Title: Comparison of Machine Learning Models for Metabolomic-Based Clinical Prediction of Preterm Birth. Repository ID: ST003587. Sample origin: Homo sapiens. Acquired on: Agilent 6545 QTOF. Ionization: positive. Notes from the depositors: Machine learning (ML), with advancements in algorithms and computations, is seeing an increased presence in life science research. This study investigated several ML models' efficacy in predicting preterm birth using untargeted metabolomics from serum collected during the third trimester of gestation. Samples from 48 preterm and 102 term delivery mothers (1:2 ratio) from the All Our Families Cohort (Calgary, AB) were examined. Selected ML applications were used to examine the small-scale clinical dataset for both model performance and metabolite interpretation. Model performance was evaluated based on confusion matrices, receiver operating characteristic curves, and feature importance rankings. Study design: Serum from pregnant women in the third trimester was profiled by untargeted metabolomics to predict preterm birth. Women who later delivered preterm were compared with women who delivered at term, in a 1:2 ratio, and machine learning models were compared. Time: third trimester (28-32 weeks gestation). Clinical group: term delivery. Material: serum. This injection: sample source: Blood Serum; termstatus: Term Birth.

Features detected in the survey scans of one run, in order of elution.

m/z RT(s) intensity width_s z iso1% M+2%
259.136 446 9.8e2 4 - - -
371.097 446 4.9e3 5 1 14 -
349.204 446 4.9e3 4 2 34 -
481.274 446 4.8e3 3 1 20 -
188.000 446 4.5e3 7 - - -
240.129 446 4.2e3 4 2 23 -
230.143 446 4.1e3 5 2 35 -
183.069 446 2.8e3 4 - - -
475.256 446 2.5e3 4 - - -
355.194 446 2.5e3 4 2 43 -
365.124 446 2.3e3 4 1 19 51
325.092 446 2.1e3 5 - - -
257.106 446 2.1e3 5 - - -
482.739 446 1.6e3 4 2 60 -
243.941 446 1.5e3 4 - - -
373.663 446 1.4e3 5 2 75 -
364.116 446 1.4e3 7 - - -
456.283 446 1.3e3 4 2 53 -
453.207 446 9.5e2 4 - - -
459.291 446 5.4e3 4 1 24 -
107.967 446 2.8e3 4 - - -
388.087 446 2.5e3 4 - - -
349.156 446 2.3e3 6 1 15 -
512.202 446 2.2e3 4 1 29 -
369.188 446 1.6e3 9 2 23 -
488.225 446 1.3e3 4 1 28 -
321.083 446 1.2e3 6 - - -
191.995 446 1.1e3 6 - - -
376.183 446 1.0e3 4 - - -
511.232 446 9.5e2 5 - - -
245.620 446 9.3e2 3 - - -
574.173 446 8.5e2 4 1 49 -
319.082 447 2.0e3 6 - - -
223.049 447 1.3e3 4 - - -
145.122 447 9.8e2 4 - - -
589.248 447 9.2e2 5 - - -
401.219 447 9.1e2 5 - - -
439.084 447 9.0e2 5 - - -
350.214 447 8.9e2 3 - - -
276.156 447 2.4e3 4 - - -
109.101 447 2.0e3 8 - - -
290.268 447 1.8e3 5 1 18 -
357.192 447 1.1e3 5 2 37 -
405.077 447 9.5e2 7 - - -
231.143 447 8.7e2 5 - - -
393.079 447 8.2e2 5 - - -
469.238 447 7.9e2 4 - - -
245.115 448 2.4e3 4 - - -
392.728 448 1.2e3 4 2 53 -
185.154 448 1.1e3 4 - - -
129.057 449 1.5e3 9 - - -
112.990 449 1.1e3 9 - - -
387.233 449 1.0e3 8 - - -
343.207 449 8.7e2 8 - - -
156.050 449 7.9e2 5 - - -
150.071 449 3.9e3 9 - - -
313.197 449 2.0e3 6 1 22 -
289.139 449 2.0e3 4 1 18 -
369.223 449 1.4e3 4 1 22 -
313.096 449 1.2e3 9 - - -
155.106 449 7.8e2 4 - - -
172.028 449 3.8e3 9 - - -
318.075 449 1.9e3 9 - - -
310.200 449 1.3e3 4 - - -
170.083 450 2.5e3 9 2 19 -
303.155 450 1.6e3 3 - - -
293.135 450 1.6e3 5 - - -
315.177 450 1.5e3 6 - - -
175.080 450 1.3e3 10 - - -
261.145 450 9.9e2 9 - - -
365.155 450 8.3e2 4 - - -
235.130 450 1.1e3 6 - - -
259.130 450 1.2e3 3 - - -
263.161 451 3.4e3 4 1 16 -
251.124 451 3.3e3 9 1 15 -
359.202 451 1.5e3 7 1 27 -
293.171 451 1.9e3 8 - - -
163.112 451 1.6e3 4 - - -
311.145 451 1.3e3 6 1 22 -
295.186 451 1.0e3 7 - - -
229.142 451 9.9e2 4 - - -
243.158 451 2.6e3 3 1 16 -
261.169 451 1.7e3 4 - - -
211.130 452 3.3e3 4 1 12 -
403.229 452 1.3e3 8 1 27 -
233.105 452 2.7e3 4 1 22 -
277.140 452 1.5e3 6 - - -
272.257 452 1.0e3 3 - - -
244.262 452 8.9e2 4 - - -
459.801 452 1.7e3 9 1 17 -
484.291 453 3.7e3 10 - - -
506.806 453 1.7e3 9 2 37 -
481.814 453 1.6e3 10 - - -
813.516 453 8.9e2 11 - - -
438.289 453 8.2e2 8 - - -
525.840 453 1.2e3 9 - - -
407.202 454 5.3e3 5 1 22 -
418.252 454 3.7e3 10 2 45 -
506.305 454 3.4e3 9 - - -
528.317 454 2.7e3 9 2 51 -
440.767 454 1.7e3 10 2 40 -
769.489 454 1.4e3 10 - - -
206.151 454 9.4e2 3 - - -
482.316 454 8.4e2 9 - - -
462.278 454 4.4e3 9 2 42 -
302.213 454 2.9e3 3 1 17 -
725.463 454 1.9e3 10 1 31 -
374.226 454 1.8e3 9 2 39 -
437.787 454 1.3e3 10 - - -
594.357 454 1.2e3 10 - - -
547.852 454 1.1e3 8 - - -
451.287 454 8.6e2 9 - - -
473.300 454 8.2e2 9 - - -
407.261 454 8.0e2 9 2 48 -
572.343 454 1.8e3 8 2 56 -
415.774 454 1.1e3 9 - - -
219.135 454 8.4e2 14 - - -
393.762 454 7.9e2 8 2 35 -
396.239 455 3.4e3 9 2 38 -
132.003 455 2.6e3 86 - - -
550.331 455 2.3e3 9 2 59 -
681.437 455 2.2e3 9 - - -
484.793 455 1.8e3 9 2 32 -
637.411 455 1.8e3 9 1 34 -
309.144 455 1.7e3 5 1 18 -
147.030 455 1.3e3 123 - - -
440.265 455 4.4e3 9 - - -
259.093 455 1.6e3 4 - - -
503.827 455 1.4e3 9 - - -
616.370 455 8.9e2 9 2 57 -
429.274 455 8.1e2 11 2 57 -
158.153 456 4.6e3 3 1 9 -
148.562 456 1.8e3 4 - - -
199.132 456 1.6e3 4 - - -
139.111 456 9.6e2 5 - - -
255.089 456 8.1e2 4 - - -
239.124 457 5.0e3 4 1 11 -
89.507 457 3.0e3 122 - - -
261.107 457 2.8e3 4 1 19 -
593.385 457 1.0e3 10 1 33 -
423.196 457 9.8e2 7 - - -
301.140 457 1.7e3 4 - - -
332.182 457 1.3e3 5 - - -
288.289 457 1.5e3 4 - - -
304.283 457 1.4e3 4 - - -
122.964 457 9.8e2 112 - - -
397.181 457 9.0e2 4 - - -
289.176 458 2.5e3 4 - - -
185.153 458 9.9e2 4 - - -
281.135 458 1.3e3 7 - - -
421.181 459 2.3e3 4 - - -
367.171 459 1.5e3 4 - - -
409.218 459 2.2e3 5 1 21 -
244.262 459 2.2e3 4 1 17 -
172.169 459 1.1e3 4 - - -
505.332 459 1.1e3 7 - - -
68.993 460 2.2e3 122 - - -
286.143 460 1.4e3 3 1 31 -
249.109 460 1.1e3 4 - - -
491.281 460 9.3e2 15 - - -
98.096 461 4.1e3 4 - - -
307.150 461 8.4e2 6 - - -
469.268 461 9.7e2 10 - - -
229.263 461 1.1e3 6 - - -
447.255 461 1.0e3 18 - - -
186.091 461 9.3e2 3 - - -
315.215 462 4.7e3 7 1 18 -
289.141 462 1.8e3 4 1 16 -
343.294 462 1.6e3 4 - - -
229.198 462 1.3e3 9 - - -
181.122 462 1.7e3 4 - - -
425.242 462 8.6e2 11 - - -
203.104 463 2.1e3 4 1 15 -
303.268 463 9.0e2 5 - - -
411.197 463 8.2e2 4 - - -
268.188 463 3.1e3 8 1 16 -
279.156 463 1.6e3 7 - - -
288.645 463 1.4e3 4 - - -
519.291 464 1.8e3 4 1 30 -
297.130 464 1.3e3 4 - - -
541.272 464 1.1e3 4 1 29 -
231.062 464 9.5e2 3 - - -
397.181 464 1.2e3 5 - - -
302.267 464 1.4e3 4 - - -
383.166 464 8.9e2 6 - - -
259.093 465 3.9e3 4 1 13 -
184.590 465 2.3e3 3 2 22 -
333.164 465 1.7e3 5 1 18 -
208.133 465 1.8e3 4 - - -
164.077 465 1.5e3 4 - - -
327.147 465 7.9e2 4 - - -
180.101 466 1.0e3 5 - - -
441.208 466 1.5e3 4 - - -
255.166 467 1.5e3 4 - - -
448.297 467 1.5e3 14 - - -
363.212 467 1.4e3 4 1 22 -
470.285 467 8.8e2 4 - - -
165.091 468 9.3e2 3 - - -
244.262 468 2.6e3 4 1 17 -
214.252 468 1.4e3 7 - - -
237.145 469 1.8e3 9 - - -
281.171 469 1.5e3 13 - - -
235.130 469 1.3e3 12 - - -
172.169 469 1.5e3 4 - - -
405.186 470 1.7e3 4 - - -
208.065 470 8.0e2 4 - - -
313.161 470 1.4e3 4 - - -
304.283 470 3.7e3 4 1 20 -
180.136 471 3.5e3 4 1 11 -
250.114 471 2.2e3 4 2 26 -
484.258 471 2.0e3 4 1 19 -
253.176 471 1.4e3 4 - - -
286.272 471 1.3e3 7 - - -
461.272 471 1.1e3 4 - - -
443.262 471 1.4e3 3 1 32 -
247.166 471 1.2e3 4 - - -
119.067 471 9.0e2 4 - - -
209.114 472 1.2e3 9 - - -
579.853 472 1.1e3 10 - - -
257.173 472 1.0e3 4 - - -
411.197 472 4.0e3 3 1 19 -
251.124 472 2.3e3 4 - - -
623.390 472 1.5e3 13 - - -
293.134 472 1.1e3 5 - - -
200.164 472 8.6e2 4 - - -
214.085 472 8.0e2 4 - - -
601.364 472 1.5e3 10 - - -
536.342 472 8.9e2 12 - - -
667.418 472 8.5e2 13 - - -
557.338 473 2.2e3 10 1 22 -
442.335 473 1.3e3 11 1 28 -
262.177 473 1.2e3 4 - - -
510.835 474 1.4e3 10 2 60 -
530.387 474 9.8e2 10 - - -
601.866 474 9.2e2 10 - - -
486.361 474 1.3e3 11 1 24 -
576.874 474 9.7e2 9 - - -
322.200 474 8.8e2 4 - - -
491.314 474 5.5e3 10 1 19 -
579.363 474 2.6e3 11 1 25 -
532.848 474 1.3e3 10 2 50 -
554.861 474 1.1e3 11 2 55 -
398.309 474 1.0e3 10 - - -
513.313 475 3.0e3 10 2 55 -
583.755 475 1.7e3 3 - - -
535.827 475 1.5e3 11 - - -
404.268 475 1.5e3 11 - - -
101.950 475 1.4e3 53 - - -
557.840 475 1.2e3 11 - - -
535.338 475 4.4e3 10 - - -
302.268 475 2.6e3 4 1 20 -
295.150 475 2.5e3 4 1 15 -
289.139 475 8.5e2 6 - - -
605.235 476 1.6e3 4 1 36 -
491.801 476 1.7e3 11 - - -
488.821 476 1.3e3 10 2 60 -
315.213 476 2.5e3 5 1 21 -
175.024 476 1.1e3 4 - - -
309.166 476 1.1e3 6 - - -
150.016 477 4.6e3 4 - - -
150.513 477 1.6e3 4 - - -
302.999 477 3.7e3 3 1 16 -
180.963 477 3.1e3 4 - - -
158.519 477 1.8e3 4 2 31 -
236.073 477 1.8e3 5 1 21 -
239.020 477 8.3e2 3 - - -
219.047 477 5.8e3 4 1 13 -
178.013 477 4.2e3 4 2 19 -
347.040 477 3.1e3 3 2 41 -
129.001 477 2.4e3 4 - - -
343.197 477 2.2e3 5 1 20 -
180.011 477 1.5e3 4 2 21 -
162.038 477 1.4e3 4 2 33 -
459.067 477 1.3e3 4 1 32 -
171.026 477 1.1e3 5 - - -
321.166 478 4.1e3 4 1 17 -
359.239 478 3.9e3 8 - - -
179.014 478 3.5e3 4 2 34 -
125.005 478 9.4e2 4 - - -
259.533 478 8.4e2 3 - - -
286.273 478 3.0e3 4 1 18 -
249.109 478 1.4e3 4 - - -
466.808 478 1.3e3 10 - - -
224.073 478 3.4e3 4 1 13 -
303.155 478 1.7e3 4 - - -
292.187 478 1.2e3 4 - - -
444.795 478 1.1e3 11 - - -
323.181 478 1.0e3 9 - - -
325.161 478 9.3e2 7 - - -
469.286 479 3.3e3 11 2 45 -
367.211 479 2.1e3 5 1 22 -
225.196 479 1.2e3 4 - - -
402.247 479 8.7e2 4 - - -
385.221 479 3.1e3 4 1 19 -
447.775 479 1.4e3 10 - - -
379.207 479 1.2e3 5 - - -
423.177 479 8.4e2 3 - - -
172.169 480 4.1e3 4 1 12 -
212.088 480 1.1e3 4 - - -
249.205 480 7.8e2 5 - - -
439.228 480 1.9e3 3 1 25 -
301.251 480 1.0e3 3 - - -
425.260 480 2.4e3 11 2 44 -
294.203 480 1.4e3 4 - - -
205.119 481 1.3e3 4 - - -
422.782 481 8.3e2 10 2 58 -
277.140 481 4.6e3 4 1 15 -
251.161 481 9.1e2 8 - - -
255.158 482 2.0e3 4 1 17 -
272.258 483 8.5e2 4 - - -
247.129 483 1.8e3 5 1 22 -
739.479 483 9.1e2 8 1 40 -
225.148 483 1.7e3 4 - - -
397.182 483 1.1e3 6 - - -
403.748 483 8.1e2 11 - - -
381.233 484 9.6e2 10 2 51 -
160.956 484 9.5e2 86 - - -
413.135 484 1.9e3 9 1 24 -
209.152 485 1.7e3 5 1 20 -
332.182 485 1.4e3 4 - - -
289.140 485 5.5e3 4 1 14 -
128.951 485 2.2e3 88 - - -
249.145 485 2.2e3 11 - - -
275.184 485 1.5e3 4 - - -
125.986 485 4.0e3 130 - - -
84.960 486 2.4e3 130 - - -
353.192 486 2.0e3 4 1 18 -
142.976 486 1.1e3 123 - - -
695.452 486 8.0e2 10 1 34 -
178.123 486 1.4e3 4 - - -
221.151 487 5.5e3 4 1 18 -
311.182 487 1.3e3 5 - - -
349.161 487 1.2e3 4 1 28 -
461.270 487 9.3e2 9 - - -
221.093 487 9.0e2 4 - - -
286.273 487 3.2e3 4 1 16 -
199.169 487 8.0e2 4 - - -
281.135 488 1.8e3 4 - - -
417.244 488 1.2e3 8 - - -
330.166 488 8.6e2 5 - - -
347.218 489 9.0e2 5 - - -
265.104 489 2.4e3 4 1 13 -
233.114 489 2.3e3 5 - - -
96.960 490 1.1e3 86 - - -
302.304 490 1.9e3 5 1 23 -
393.187 491 1.1e3 3 - - -
299.182 491 3.5e3 4 1 14 -
397.182 491 9.0e2 3 - - -
379.207 492 9.5e2 4 - - -
652.398 492 9.4e2 11 2 67 -
257.070 492 8.6e2 4 - - -
330.245 492 8.5e2 3 - - -
432.309 492 2.0e3 4 1 27 -
373.218 492 1.4e3 4 - - -
244.637 492 1.1e3 3 2 40 -
327.191 492 8.8e2 6 - - -
472.301 492 4.7e3 3 1 23 -
450.320 492 2.7e3 3 1 28 -
414.298 492 2.3e3 4 1 30 -
265.148 492 1.2e3 4 - - -
285.065 492 1.2e3 4 - - -
224.095 492 8.9e2 4 - - -
230.112 493 8.8e2 4 - - -
263.161 493 4.0e3 6 1 13 -
347.265 493 1.3e3 4 1 21 -
262.177 493 1.7e3 4 - - -
240.120 493 1.2e3 4 - - -
630.386 493 1.1e3 10 1 31 -
61.007 493 8.2e2 43 - - -
608.372 494 1.5e3 9 2 67 -
233.151 494 4.6e3 4 1 11 -
586.359 494 1.9e3 11 2 65 -
255.098 494 1.1e3 4 - - -
563.374 494 9.8e2 8 - - -
309.130 494 8.5e2 5 - - -
583.882 495 9.5e2 8 2 57 -
269.106 495 9.4e2 4 - - -
185.153 495 8.5e2 5 - - -
630.887 495 8.3e2 10 - - -
221.149 495 4.7e3 7 1 11 -
275.122 495 3.7e3 4 1 11 -
213.148 495 2.8e3 4 1 15 -
155.570 495 2.4e3 4 2 21 -
135.056 495 1.0e3 3 - - -
253.140 495 4.9e3 4 1 13 -
153.127 495 1.0e3 4 - - -
387.178 496 3.6e3 3 1 20 -
404.205 496 3.0e3 3 - - -
425.134 496 2.2e3 3 1 24 -
343.207 496 1.1e3 4 - - -
564.346 496 2.2e3 11 1 23 -
189.090 496 9.5e2 5 - - -
316.187 496 9.0e2 4 - - -
418.252 496 8.5e2 13 - - -
542.835 496 1.4e3 11 2 36 -
405.187 497 5.3e3 3 1 20 -
207.135 497 1.8e3 5 - - -
564.848 497 1.4e3 9 - - -
539.855 497 1.1e3 11 - - -
349.161 498 9.1e2 6 - - -
